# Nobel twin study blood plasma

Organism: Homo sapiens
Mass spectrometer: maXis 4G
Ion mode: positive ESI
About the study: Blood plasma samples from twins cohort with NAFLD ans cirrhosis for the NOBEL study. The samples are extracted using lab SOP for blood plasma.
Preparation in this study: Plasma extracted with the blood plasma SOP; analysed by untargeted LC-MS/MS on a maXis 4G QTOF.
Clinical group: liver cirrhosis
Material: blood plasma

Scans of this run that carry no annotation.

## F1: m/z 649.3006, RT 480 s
649.2980, 1.000; 337.1525, 0.202; 323.1373, 0.156; 184.0732, 0.125; 299.1384, 0.071; 313.1565, 0.065; 335.1346, 0.060; 349.1557, 0.047; 646.3183, 0.039; 324.1451, 0.038; 338.1593, 0.037; 224.1083, 0.031; 283.1078, 0.031; 343.1062, 0.027

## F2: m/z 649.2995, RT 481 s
649.3016, 1.000; 323.1387, 0.231; 337.1536, 0.144; 184.0725, 0.125; 335.1369, 0.081; 313.1572, 0.078; 327.1729, 0.071; 338.1639, 0.055; 314.1603, 0.048; 646.2991, 0.048; 350.1617, 0.038; 325.1478, 0.034; 627.3299, 0.033; 241.1292, 0.032

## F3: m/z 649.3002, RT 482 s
649.3002, 1.000; 337.1523, 0.232; 323.1401, 0.142; 349.1536, 0.126; 335.1359, 0.123; 299.1373, 0.116; 184.0741, 0.088; 313.1551, 0.052; 367.1641, 0.049; 130.0859, 0.048; 313.1162, 0.048; 255.1409, 0.044; 327.1723, 0.042; 370.1445, 0.042

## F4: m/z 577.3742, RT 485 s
177.0890, 1.000; 137.0591, 0.715; 575.3953, 0.593; 161.0587, 0.343; 259.0683, 0.234; 523.3398, 0.228; 542.3569, 0.221; 561.3693, 0.218; 541.3395, 0.205; 163.0773, 0.186; 466.3490, 0.186; 203.0837, 0.176; 261.1487, 0.154; 215.1887, 0.144

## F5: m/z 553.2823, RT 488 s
313.1549, 1.000; 253.1349, 0.768; 553.2818, 0.513; 238.1093, 0.280; 254.1409, 0.266; 314.1562, 0.175; 239.1179, 0.141; 209.1095, 0.074; 551.3561, 0.074; 285.1680, 0.055; 241.1352, 0.054; 237.1087, 0.052; 183.0934, 0.048; 197.1063, 0.046

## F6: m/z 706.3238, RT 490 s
184.0742, 1.000; 420.1944, 0.859; 706.3287, 0.407; 299.1409, 0.236; 703.5721, 0.222; 421.1942, 0.208; 704.5800, 0.113; 422.1955, 0.098; 300.1455, 0.069; 185.0792, 0.057; 284.1193, 0.055; 405.1648, 0.055; 333.1474, 0.053; 124.9968, 0.052

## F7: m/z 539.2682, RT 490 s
253.1358, 1.000; 165.0932, 0.228; 299.1425, 0.200; 537.3332, 0.156; 238.1095, 0.153; 104.1062, 0.133; 225.1101, 0.115; 498.4853, 0.107; 183.1053, 0.083; 452.7400, 0.065; 254.1390, 0.063; 241.1319, 0.060; 249.1614, 0.058; 119.0800, 0.053

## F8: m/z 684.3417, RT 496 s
398.2075, 1.000; 299.1391, 0.655; 255.1508, 0.496; 240.1249, 0.148; 271.1404, 0.146; 443.1835, 0.109; 256.1223, 0.096; 399.2028, 0.095; 386.2173, 0.091; 225.1011, 0.085; 284.1138, 0.085; 355.2220, 0.085; 385.2753, 0.085; 507.1404, 0.085

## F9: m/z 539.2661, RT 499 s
253.1354, 1.000; 299.1411, 0.382; 539.2701, 0.258; 254.1370, 0.165; 238.1106, 0.145; 225.1042, 0.144; 241.1360, 0.077; 226.1081, 0.065; 209.1097, 0.048; 300.1442, 0.045; 239.1177, 0.043; 507.4981, 0.040; 537.3328, 0.038

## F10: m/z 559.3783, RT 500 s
429.3153, 1.000; 541.3704, 0.358; 430.3210, 0.338; 341.2507, 0.174; 542.3769, 0.134; 334.2771, 0.107; 431.3224, 0.088; 557.3939, 0.070; 411.3159, 0.062; 263.2446, 0.054; 151.1503, 0.049; 342.2554, 0.046; 142.0882, 0.043; 245.2275, 0.042

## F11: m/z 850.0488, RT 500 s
807.9966, 1.000; 850.0461, 0.234; 184.0761, 0.149; 808.9971, 0.116; 227.9276, 0.087; 675.9834, 0.076; 807.9231, 0.074; 431.9441, 0.064; 487.2934, 0.062; 175.9934, 0.061; 236.9639, 0.060; 566.2101, 0.055; 475.2881, 0.050; 449.3018, 0.047

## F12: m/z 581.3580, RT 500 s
581.3608, 1.000; 299.1418, 0.117; 301.1210, 0.061; 223.1273, 0.055; 451.3068, 0.043; 579.3945, 0.043; 579.2925, 0.041; 564.3656, 0.037; 429.7947, 0.033; 503.7726, 0.030; 283.1578, 0.029; 76.8827, 0.027; 106.9663, 0.027; 305.2449, 0.027

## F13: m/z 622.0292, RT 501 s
622.0309, 1.000; 246.9237, 0.085; 540.0069, 0.077; 309.1284, 0.066; 477.9973, 0.064; 394.9727, 0.062; 269.9367, 0.050; 184.0728, 0.049; 335.1356, 0.049; 327.1791, 0.043; 267.9471, 0.039; 165.0919, 0.037; 619.4381, 0.037; 391.9810, 0.035

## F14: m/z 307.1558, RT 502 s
307.1558, 1.000; 227.1189, 0.498; 300.1483, 0.492; 226.1079, 0.399; 211.0879, 0.375; 285.1278, 0.335; 212.0965, 0.327; 286.1326, 0.323; 225.1011, 0.316; 299.1391, 0.273; 224.1049, 0.256; 210.0927, 0.213; 271.1078, 0.211; 183.0939, 0.190

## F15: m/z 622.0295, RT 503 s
622.0298, 1.000; 540.0101, 0.114; 619.4448, 0.076; 227.9263, 0.057; 393.9701, 0.057; 313.1551, 0.055; 455.9806, 0.055; 191.1102, 0.049; 477.9862, 0.049; 274.9333, 0.042; 324.1413, 0.040; 620.4399, 0.039; 225.9310, 0.037; 309.1163, 0.033

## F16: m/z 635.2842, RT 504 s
635.2806, 1.000; 337.1531, 0.949; 309.1241, 0.911; 184.0731, 0.614; 349.1527, 0.475; 321.1255, 0.280; 468.2398, 0.229; 501.0327, 0.216; 633.1532, 0.212; 633.3233, 0.212; 457.3285, 0.208; 595.3558, 0.208; 181.0092, 0.195; 207.0424, 0.195

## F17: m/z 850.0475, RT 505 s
807.9980, 1.000; 809.0013, 0.285; 850.0491, 0.173; 184.0748, 0.138; 299.1376, 0.071; 848.4059, 0.070; 185.9434, 0.060; 355.0988, 0.059; 300.1342, 0.057; 703.4413, 0.049; 155.9816, 0.047; 569.2144, 0.047; 165.1234, 0.045; 810.0049, 0.045

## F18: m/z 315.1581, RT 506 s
315.1577, 1.000; 299.1442, 0.106; 203.0315, 0.036; 221.0839, 0.016; 287.1862, 0.014; 220.1327, 0.014; 313.2863, 0.013; 105.0675, 0.013; 180.9443, 0.012; 296.6812, 0.012; 183.0928, 0.012; 292.6823, 0.012; 194.0981, 0.011; 83.0906, 0.011

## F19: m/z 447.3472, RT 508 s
447.3409, 1.000; 429.3318, 0.617; 411.3390, 0.404; 401.3395, 0.366; 221.1558, 0.275; 423.2435, 0.258; 83.0845, 0.251; 387.3185, 0.251; 445.3166, 0.223; 430.3369, 0.216; 445.2906, 0.206; 184.0875, 0.202; 245.2280, 0.195; 317.2480, 0.188

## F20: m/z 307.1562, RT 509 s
307.1552, 1.000; 227.1173, 0.432; 285.1216, 0.359; 211.0881, 0.355; 225.1031, 0.310; 241.1341, 0.297; 286.1354, 0.244; 299.1450, 0.238; 182.0966, 0.227; 287.1434, 0.194; 226.1082, 0.167; 275.1302, 0.158; 305.2465, 0.140; 210.0937, 0.128

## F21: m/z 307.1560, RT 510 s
227.1178, 1.000; 307.1542, 0.953; 285.1232, 0.814; 226.1129, 0.596; 225.1034, 0.553; 211.0869, 0.465; 287.1349, 0.373; 255.1534, 0.340; 169.0769, 0.336; 213.1089, 0.336; 299.1406, 0.279; 300.1447, 0.264; 240.1250, 0.246; 212.1300, 0.223

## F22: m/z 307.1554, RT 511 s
307.1542, 1.000; 299.1373, 0.995; 285.1243, 0.817; 211.0860, 0.774; 241.1346, 0.742; 227.1217, 0.681; 225.1016, 0.605; 255.1532, 0.399; 281.1241, 0.375; 287.1297, 0.366; 286.1327, 0.347; 239.1223, 0.314; 198.1088, 0.310; 242.1427, 0.301

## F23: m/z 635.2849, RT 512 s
635.2871, 1.000; 309.1214, 0.454; 184.0740, 0.444; 337.1498, 0.303; 349.1546, 0.181; 321.1223, 0.174; 327.1660, 0.151; 350.1560, 0.125; 299.1374, 0.091; 300.1449, 0.091; 277.1349, 0.089; 338.1577, 0.082; 633.4290, 0.082; 165.0896, 0.058

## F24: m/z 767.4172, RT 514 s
184.0739, 1.000; 307.0773, 0.394; 185.0772, 0.302; 470.3424, 0.302; 767.4133, 0.250; 591.3774, 0.227; 204.0476, 0.223; 573.3652, 0.158; 574.3777, 0.151; 207.0655, 0.147; 206.0645, 0.144; 763.5962, 0.122; 764.5562, 0.122; 309.0718, 0.103

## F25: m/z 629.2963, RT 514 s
494.2293, 1.000; 327.1718, 0.993; 629.3025, 0.925; 325.1537, 0.545; 313.1629, 0.489; 299.1349, 0.474; 241.1304, 0.410; 495.2321, 0.380; 611.2922, 0.357; 333.1530, 0.327; 184.0764, 0.308; 303.1393, 0.271; 225.1004, 0.244; 332.1414, 0.241

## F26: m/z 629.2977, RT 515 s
494.2309, 1.000; 629.2946, 0.838; 327.1725, 0.722; 328.1723, 0.474; 303.1388, 0.317; 313.1573, 0.300; 611.2681, 0.265; 326.1639, 0.198; 225.1000, 0.177; 184.0725, 0.175; 593.3895, 0.170; 304.1353, 0.159; 325.1477, 0.159; 297.1257, 0.151

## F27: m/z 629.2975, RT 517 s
299.1401, 1.000; 327.1708, 1.000; 303.1323, 0.727; 494.2266, 0.538; 313.1543, 0.495; 232.1302, 0.363; 343.1304, 0.354; 343.1771, 0.297; 212.1301, 0.288; 626.4016, 0.278; 224.0218, 0.269; 328.1691, 0.269; 345.1319, 0.255; 607.3166, 0.250

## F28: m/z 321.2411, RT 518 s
321.2425, 1.000; 319.2319, 0.113; 283.1076, 0.077; 79.0559, 0.066; 261.0491, 0.064; 109.0990, 0.048; 179.1011, 0.045; 119.0803, 0.044; 191.0429, 0.044; 152.0613, 0.040; 301.1198, 0.040; 176.9429, 0.038; 312.1943, 0.033; 125.0797, 0.032

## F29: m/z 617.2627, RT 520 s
328.1770, 1.000; 327.1718, 0.853; 297.1243, 0.661; 299.1374, 0.590; 599.2570, 0.486; 241.1342, 0.483; 581.3881, 0.453; 462.1981, 0.376; 315.1351, 0.349; 271.1518, 0.343; 540.0169, 0.339; 227.1154, 0.321; 245.9369, 0.278; 614.3018, 0.278

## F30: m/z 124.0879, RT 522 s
124.0866, 1.000; 124.0371, 0.113; 123.0958, 0.075; 123.0417, 0.070
